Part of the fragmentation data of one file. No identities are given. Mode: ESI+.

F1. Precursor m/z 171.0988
94.973 ... 100
96.935 ... 49
156.058 ... 41
128.945 ... 40
93.966 ... 29
98.932 ... 28
92.966 ... 28
57.053 ... 28
97.935 ... 14
55.055 ... 13
156.083 ... 6
51.939 ... 6
96.962 ... 5
169.191 ... 4

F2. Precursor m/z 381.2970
381.293 ... 100
46.065 ... 30
195.941 ... 28
246.799 ... 19
64.977 ... 16
90.976 ... 12
223.130 ... 11
266.122 ... 11
350.210 ... 9
204.897 ... 9
318.040 ... 6
146.913 ... 4
314.262 ... 3
193.855 ... 3
248.866 ... 2
157.085 ... 1
195.996 ... 1

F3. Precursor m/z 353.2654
353.263 ... 100
83.083 ... 56
80.949 ... 47
64.977 ... 34
72.078 ... 29
106.964 ... 22
86.097 ... 22
272.160 ... 22
71.879 ... 17
239.153 ... 17
148.947 ... 15
99.042 ... 14
90.973 ... 6
222.960 ... 3

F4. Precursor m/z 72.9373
72.938 ... 100
55.935 ... 55
44.049 ... 36
42.035 ... 24
45.034 ... 21
43.019 ... 15
70.066 ... 8
45.053 ... 8
41.026 ... 5
58.024 ... 4
42.150 ... 1
70.087 ... 1

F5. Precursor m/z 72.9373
72.938 ... 100
55.934 ... 74
45.034 ... 49
43.018 ... 40
44.050 ... 23
43.000 ... 22
44.996 ... 10
43.037 ... 8
56.109 ... 7
57.941 ... 4
55.965 ... 2
46.064 ... 1
45.190 ... 1
45.054 ... 1

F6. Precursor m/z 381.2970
381.296 ... 100
176.921 ... 24
144.120 ... 18
121.066 ... 18
98.081 ... 16
73.039 ... 14
349.196 ... 13
312.980 ... 13
308.292 ... 12
146.910 ... 11
261.111 ... 7
313.186 ... 7
220.950 ... 5
158.961 ... 5
309.129 ... 4
144.144 ... 4
288.960 ... 2
121.099 ... 1

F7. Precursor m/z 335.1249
335.128 ... 100
122.080 ... 19
45.044 ... 19
305.041 ... 16
288.999 ... 16
266.913 ... 15
271.045 ... 10
152.941 ... 10
111.004 ... 8
90.974 ... 8
166.869 ... 6
64.977 ... 6
151.110 ... 5
277.136 ... 5
267.094 ... 4
91.055 ... 4
258.986 ... 2
247.129 ... 2

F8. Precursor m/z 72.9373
72.937 ... 100
55.934 ... 78
41.040 ... 77
44.050 ... 67
45.034 ... 62
56.049 ... 15
40.018 ... 12
42.035 ... 11
57.055 ... 2
42.536 ... 2
41.069 ... 1

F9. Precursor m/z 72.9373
72.938 ... 100
55.935 ... 96
44.050 ... 94
45.032 ... 40
43.017 ... 27
70.064 ... 25
42.035 ... 24
41.025 ... 20
58.040 ... 19
56.375 ... 14
56.049 ... 10
55.054 ... 10
44.075 ... 4
43.401 ... 4
44.260 ... 2

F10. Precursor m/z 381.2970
381.293 ... 100
90.977 ... 29
73.038 ... 24
72.081 ... 23
266.215 ... 22
325.179 ... 18
81.072 ... 17
361.050 ... 16
333.035 ... 15
100.111 ... 13
255.070 ... 12
253.152 ... 12
172.862 ... 11
315.188 ... 10
246.911 ... 8
146.907 ... 6
293.134 ... 5
269.058 ... 4

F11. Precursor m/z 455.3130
455.312 ... 100
172.044 ... 7
319.792 ... 7
381.812 ... 6
74.097 ... 5
318.991 ... 5
263.860 ... 3
380.771 ... 3
80.945 ... 3
399.146 ... 2
424.199 ... 2
417.045 ... 2
315.162 ... 2
367.143 ... 1
100.110 ... 1
423.821 ... 1
273.785 ... 1

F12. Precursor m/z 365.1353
365.132 ... 100
256.900 ... 29
253.042 ... 25
136.045 ... 20
226.903 ... 17
126.049 ... 14
245.929 ... 13
333.198 ... 13
329.095 ... 11
148.033 ... 10
228.948 ... 9
149.135 ... 9
203.053 ... 8
281.254 ... 8
319.880 ... 7
163.070 ... 7
307.267 ... 5
243.092 ... 5

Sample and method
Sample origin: Homo sapiens
Acquired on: 6545 Q-TOF LC/MS
Title: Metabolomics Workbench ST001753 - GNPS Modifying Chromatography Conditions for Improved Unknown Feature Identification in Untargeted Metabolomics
